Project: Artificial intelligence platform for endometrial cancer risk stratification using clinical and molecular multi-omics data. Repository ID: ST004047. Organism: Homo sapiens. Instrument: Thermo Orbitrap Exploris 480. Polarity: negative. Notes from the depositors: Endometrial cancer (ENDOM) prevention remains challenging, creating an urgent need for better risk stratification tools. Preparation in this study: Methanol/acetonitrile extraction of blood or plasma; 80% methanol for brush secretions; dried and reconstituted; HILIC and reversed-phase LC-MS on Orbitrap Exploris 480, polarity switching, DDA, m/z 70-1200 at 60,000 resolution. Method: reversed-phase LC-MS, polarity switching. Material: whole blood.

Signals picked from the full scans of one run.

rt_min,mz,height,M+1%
0.81,416.985,5.6e6,-
0.81,371.010,4.7e6,-
0.81,183.016,3.7e6,-
0.81,258.997,3.4e6,-
0.81,307.035,2.8e6,-
0.81,208.983,2.3e6,-
0.81,428.969,2.3e6,-
0.81,186.045,2.1e6,-
0.81,620.812,1.8e6,-
0.81,133.014,1.8e6,-
0.81,395.003,1.8e6,-
0.81,450.965,1.5e6,-
0.81,483.024,1.3e6,-
0.81,146.082,1.3e6,-
0.81,260.994,1.2e6,-
0.81,410.977,1.1e6,-
0.81,223.070,9.7e5,-
0.81,424.953,9.7e5,-
0.81,642.919,7.8e5,-
0.81,394.009,6.5e5,-
0.81,510.799,5.9e5,-
0.82,71.014,5.9e6,-
0.82,425.065,1.7e6,-
0.82,600.935,1.6e6,-
0.82,584.960,1.2e6,-
0.82,448.933,1.2e6,-
0.82,386.984,7.4e5,-
0.83,189.040,5.3e6,-
0.83,151.026,4.3e6,-
0.83,226.977,3.7e6,-
0.83,221.012,3.6e6,-
0.83,260.023,3.5e6,-
0.83,116.035,2.5e6,-
0.83,96.020,1.6e6,-
0.83,604.997,1.5e6,-
0.83,166.013,1.4e6,-
0.83,175.025,7.0e5,-
0.84,481.093,6.2e6,-
0.84,525.058,5.6e6,-
0.84,129.018,4.6e6,-
0.84,503.076,4.3e6,-
0.84,173.009,4.1e6,-
0.84,111.009,3.9e6,-
0.84,547.039,3.7e6,-
0.84,246.961,3.3e6,-
0.84,281.036,3.1e6,-
0.84,85.029,2.8e6,-
0.84,130.051,2.3e6,-
0.84,855.849,2.2e6,-
0.84,362.051,2.1e6,-
0.84,133.051,1.5e6,-
0.84,795.006,1.3e6,-
0.84,267.073,1.1e6,-
0.84,884.912,1.1e6,-
0.84,620.972,1.1e6,-
0.84,733.040,9.6e5,-
0.85,269.075,6.5e6,-
0.85,665.094,6.4e6,33
0.85,225.086,5.7e6,-
0.85,643.111,3.6e6,36
0.85,101.024,3.5e6,-
0.85,703.048,1.5e6,-
0.85,99.009,1.4e6,-
0.85,963.190,1.3e6,-
0.85,152.978,1.3e6,-
0.85,868.938,1.2e6,-
0.85,466.938,1.2e6,-
0.85,170.944,1.1e6,-
0.85,1007.156,1.1e6,-
0.85,1045.111,1.0e6,-
0.85,870.936,9.7e5,-
0.85,293.049,9.2e5,-
0.85,534.946,8.6e5,-
0.86,687.075,6.9e6,24
0.86,709.057,6.9e6,26
0.86,203.104,5.6e6,-
0.86,715.066,5.4e6,22
0.86,160.999,5.2e6,-
0.86,393.006,5.0e6,-
0.86,725.030,3.3e6,-
0.86,810.979,2.9e6,-
0.86,162.996,2.2e6,-
0.86,1001.148,1.6e6,-
0.86,366.995,1.5e6,-
0.86,542.975,1.4e6,-
0.86,285.049,1.4e6,-
0.86,738.050,1.4e6,-
0.86,229.083,1.1e6,-
0.86,87.045,1.1e6,-
0.86,762.983,1.0e6,-
0.86,189.088,7.6e5,-
0.86,791.055,7.4e5,-
0.87,185.043,3.4e6,-
0.87,239.015,2.4e6,-
0.87,527.001,2.3e6,-
0.87,433.024,1.8e6,-
0.87,72.772,1.8e6,-
0.87,201.088,1.1e6,-
0.87,185.093,9.9e5,-
0.87,118.051,9.9e5,-
0.87,723.052,9.7e5,-
0.87,256.117,8.9e5,-
0.87,241.059,8.8e5,-
0.87,602.931,8.8e5,-
0.87,797.003,8.7e5,-
0.87,690.081,8.2e5,-
0.87,813.037,7.8e5,-
0.87,411.042,7.7e5,-
0.88,731.038,6.3e6,-
0.88,144.067,4.9e6,-
0.88,159.114,3.0e6,-
0.88,227.054,2.6e6,-
0.88,505.988,2.3e6,-
0.88,485.017,2.0e6,-
0.88,157.098,1.4e6,-
0.88,826.953,1.3e6,-
0.88,256.081,1.2e6,-
0.88,172.999,1.2e6,-
0.88,98.956,1.2e6,-
0.88,527.970,1.2e6,-
0.88,886.909,1.0e6,-
0.88,341.000,9.7e5,-
0.91,116.972,6.7e6,-
0.91,426.022,4.6e6,13
0.91,175.014,2.0e6,-
0.91,270.091,1.1e6,-
0.91,258.913,7.7e5,-
0.91,580.997,7.6e5,-
0.91,104.035,7.6e5,-
0.91,247.013,6.2e5,-
0.92,329.030,5.4e6,-
0.92,737.047,4.5e6,-
0.92,123.545,3.6e6,-
0.92,199.059,2.6e6,-
0.92,253.030,2.5e6,-
0.92,337.052,2.1e6,-
0.92,72.772,1.6e6,-
0.92,732.040,1.4e6,-
0.92,352.997,1.2e6,-
0.92,132.030,1.1e6,-
0.92,174.030,1.1e6,-
0.92,71.050,1.1e6,-
0.92,536.047,9.7e5,-
0.92,734.041,9.5e5,-
0.92,850.996,8.8e5,-
0.92,240.973,8.6e5,-
0.92,230.064,7.9e5,-
0.92,514.941,7.8e5,-
0.92,498.967,7.3e5,-
0.92,549.952,6.8e5,-
0.92,163.061,6.8e5,-
0.92,423.003,6.7e5,-
0.92,498.989,6.4e5,-
0.92,573.012,6.2e5,-
0.93,291.100,6.4e6,-
0.93,753.021,5.8e6,29
0.93,228.085,3.9e6,-
0.93,469.043,3.5e6,-
0.93,747.011,2.8e6,-
0.93,218.103,2.4e6,-
0.93,512.965,2.3e6,-
0.93,496.991,2.1e6,-
0.93,375.001,1.8e6,-
0.93,176.039,1.3e6,-
0.93,594.968,1.1e6,-
0.93,584.005,1.1e6,-
0.93,567.020,1.1e6,-
0.93,171.078,9.2e5,-
0.93,492.962,9.1e5,-
0.93,551.046,8.9e5,-
0.93,749.011,8.7e5,-
0.93,720.047,8.3e5,-
0.93,591.991,8.3e5,-
0.93,828.952,8.0e5,-
0.93,545.027,7.9e5,-
0.93,528.939,7.7e5,-
0.93,295.004,7.2e5,-
0.93,701.070,7.0e5,-
0.94,118.969,2.8e6,-
0.94,208.062,1.7e6,-
0.94,86.025,1.7e6,-
0.94,223.082,1.3e6,-
0.94,111.009,1.3e6,-
0.94,392.992,1.3e6,-
0.94,514.963,9.0e5,-
0.94,474.995,7.7e5,-
0.94,477.058,7.2e5,-
0.94,554.950,6.6e5,-
0.95,365.044,1.4e6,-
0.95,260.057,1.2e6,-
0.95,283.041,1.0e6,-
0.95,395.055,9.2e5,-
0.95,200.054,7.7e5,-
0.95,742.028,7.1e5,-
0.95,267.096,6.7e5,-
0.95,338.937,6.6e5,-
0.95,200.954,6.0e5,-
0.96,181.051,3.2e6,-
0.96,112.052,2.1e6,-
0.96,178.973,1.4e6,-
0.96,544.033,1.2e6,-
0.96,552.019,7.9e5,-
0.96,270.079,7.7e5,-
0.96,770.997,7.5e5,-
0.96,726.030,7.3e5,-
0.96,282.975,7.1e5,-
0.96,394.989,6.5e5,-
0.96,879.891,6.2e5,-
0.97,116.072,6.0e6,-
0.97,768.995,3.1e6,-
0.97,374.007,2.4e6,-
0.97,166.008,1.8e6,-
0.97,676.970,1.2e6,-
0.97,343.029,1.1e6,-
0.97,555.025,1.1e6,-
0.97,578.993,1.1e6,-
0.97,284.033,1.0e6,-
0.97,310.989,9.7e5,-
0.97,88.988,7.0e5,-
0.97,346.038,6.9e5,-
0.98,351.011,5.4e6,16
0.98,272.065,4.5e6,-
0.98,447.047,2.0e6,-
0.98,172.031,1.9e6,-
0.98,366.984,1.5e6,-
0.98,359.034,1.4e6,-
0.98,155.033,1.0e6,-
0.99,470.980,1.6e6,-
0.99,200.945,1.6e6,-
0.99,784.969,1.0e6,-
0.99,87.045,6.0e5,-
1.00,335.035,6.6e6,-
1.00,114.056,5.6e6,-
1.00,433.013,3.6e6,-
1.00,198.075,2.2e6,-
1.00,282.958,1.5e6,-
1.00,354.021,9.2e5,-
1.00,529.050,8.9e5,-
1.00,660.997,8.5e5,-
1.00,213.002,5.7e5,-
1.02,143.083,5.0e6,11
1.02,123.545,4.8e6,-
1.02,86.025,2.2e6,-
1.02,440.036,2.0e6,-
1.02,552.983,1.6e6,-
1.02,156.029,1.5e6,-
1.02,173.093,9.8e5,-
1.02,209.054,8.8e5,-
1.02,692.944,7.8e5,-
1.02,259.130,7.2e5,-
1.02,159.110,7.0e5,-
1.03,282.948,1.0e6,-
1.03,530.991,8.6e5,-
1.03,758.973,5.8e5,-
1.04,521.035,5.1e6,18
1.04,156.023,3.2e6,18
1.04,499.040,2.5e6,22
1.04,685.041,1.5e6,-
1.04,835.022,8.2e5,-
1.04,227.065,6.5e5,-
1.05,116.972,5.9e6,-
1.05,417.037,5.6e6,15
1.05,537.009,5.5e6,17
1.05,101.048,3.7e6,-
1.05,603.038,2.2e6,-
1.05,515.016,2.2e6,19
1.05,362.981,2.1e6,-
1.05,146.040,2.1e6,-
1.05,202.096,1.8e6,-
1.05,75.009,1.5e6,-
1.05,597.019,1.4e6,-
1.05,448.989,1.4e6,-
1.05,634.986,1.2e6,-
1.05,158.046,1.2e6,-
1.05,230.047,1.0e6,-
1.05,336.037,1.0e6,-
1.05,145.537,8.7e5,-
1.05,145.045,8.1e5,-
1.05,612.992,7.1e5,-
1.05,663.045,6.6e5,-
1.06,455.006,6.9e6,18
1.06,701.015,2.3e6,22
1.06,365.016,1.6e6,-
1.06,89.028,1.4e6,-
1.06,444.985,1.2e6,-
1.06,716.989,1.1e6,-
1.07,619.012,2.5e6,-
1.07,72.771,8.9e5,-
1.07,767.044,7.2e5,-
1.07,100.023,6.5e5,-
1.08,783.018,8.7e5,-
1.08,649.010,8.5e5,-
1.09,581.043,1.2e6,-
1.09,488.110,1.1e6,-
1.09,563.013,8.3e5,-
1.09,460.958,7.0e5,-
1.10,679.021,7.5e5,-
1.10,143.021,6.9e5,-
1.12,116.972,5.6e6,-
1.12,378.956,9.0e5,-
1.13,280.979,1.6e6,-
1.13,243.104,1.1e6,-
1.13,440.997,7.2e5,-
1.14,458.100,2.2e6,22
1.14,551.031,1.9e6,-
1.14,485.001,1.7e6,-
1.14,72.772,1.1e6,-
1.14,364.979,7.1e5,-
1.14,127.001,6.3e5,-
1.14,418.974,5.8e5,-
1.15,627.138,3.2e6,-
1.15,131.091,2.8e6,-
1.15,567.005,1.1e6,-
1.15,510.106,1.0e6,-
1.15,406.107,9.4e5,-
1.15,526.080,8.9e5,-
1.15,358.995,7.7e5,-
1.15,674.112,5.8e5,-
1.16,403.000,2.5e6,16
1.16,540.102,1.2e6,-
1.16,633.035,1.1e6,-
1.16,228.064,9.1e5,-
1.17,223.020,5.0e6,-
1.17,376.096,2.5e6,-
1.17,266.062,1.5e6,-
1.17,99.006,1.2e6,-
1.17,592.109,9.2e5,-
1.17,392.071,7.6e5,-
1.17,101.002,6.2e5,-
1.18,188.046,4.4e6,7
1.18,194.989,3.5e6,-
1.18,279.034,1.7e6,-
1.18,248.960,1.3e6,-
1.18,541.031,6.7e5,-
1.18,96.020,6.0e5,-
1.19,124.015,3.5e6,-
1.19,168.018,2.7e6,-
1.19,294.092,2.6e6,-
1.19,283.164,2.2e6,24
1.19,347.040,2.0e6,-
1.19,183.016,1.7e6,-
1.19,605.156,1.4e6,-
1.19,481.094,1.1e6,-
1.19,503.076,9.3e5,-
1.19,628.140,8.4e5,-
1.19,474.074,7.8e5,-
1.20,469.028,3.6e6,-
1.20,246.961,1.5e6,-
1.20,272.099,1.0e6,-
1.20,238.025,8.9e5,-
1.20,320.097,7.4e5,-
1.20,400.995,5.9e5,-
1.21,271.006,4.8e6,6
1.21,190.043,1.6e6,-
1.21,224.980,1.2e6,-
1.21,166.013,1.2e6,-
1.21,368.983,8.9e5,-
1.21,286.980,6.3e5,-
1.21,556.076,5.8e5,-
1.23,353.009,2.6e6,-
1.23,202.048,2.4e6,-
1.23,249.024,1.4e6,-
1.23,189.003,9.6e5,-
1.23,328.965,6.9e5,-
1.23,288.077,6.6e5,-
1.24,320.997,1.5e6,-
1.25,262.070,2.8e6,13
1.25,284.052,1.4e6,-
1.26,142.020,2.9e6,-
1.26,72.772,7.9e5,-
1.26,470.032,6.4e5,-
1.27,116.972,4.7e6,-
1.28,192.990,7.1e5,-
1.29,96.970,5.6e6,-
1.29,156.991,2.4e6,-
1.29,213.086,8.4e5,-
1.29,321.019,8.4e5,-
1.29,247.045,8.3e5,-
1.29,217.035,8.0e5,-
1.29,465.990,7.8e5,-
1.29,239.015,6.6e5,-
1.30,236.065,1.3e6,-
1.30,381.009,9.2e5,-
1.31,365.031,2.5e6,-
1.31,227.101,2.0e6,-
1.31,447.034,1.9e6,22
1.31,335.021,7.4e5,-
1.32,131.083,1.4e6,-
1.32,463.010,1.0e6,-
1.33,117.019,3.6e6,-
1.33,410.081,7.6e5,-
1.33,351.132,6.2e5,-
1.35,276.085,3.0e6,14
1.35,112.052,2.7e6,-
1.35,222.030,2.6e6,-
1.35,277.042,8.3e5,-
1.35,176.044,6.8e5,-
1.36,328.078,7.4e5,-
1.36,431.053,6.5e5,-
1.36,260.023,6.3e5,-
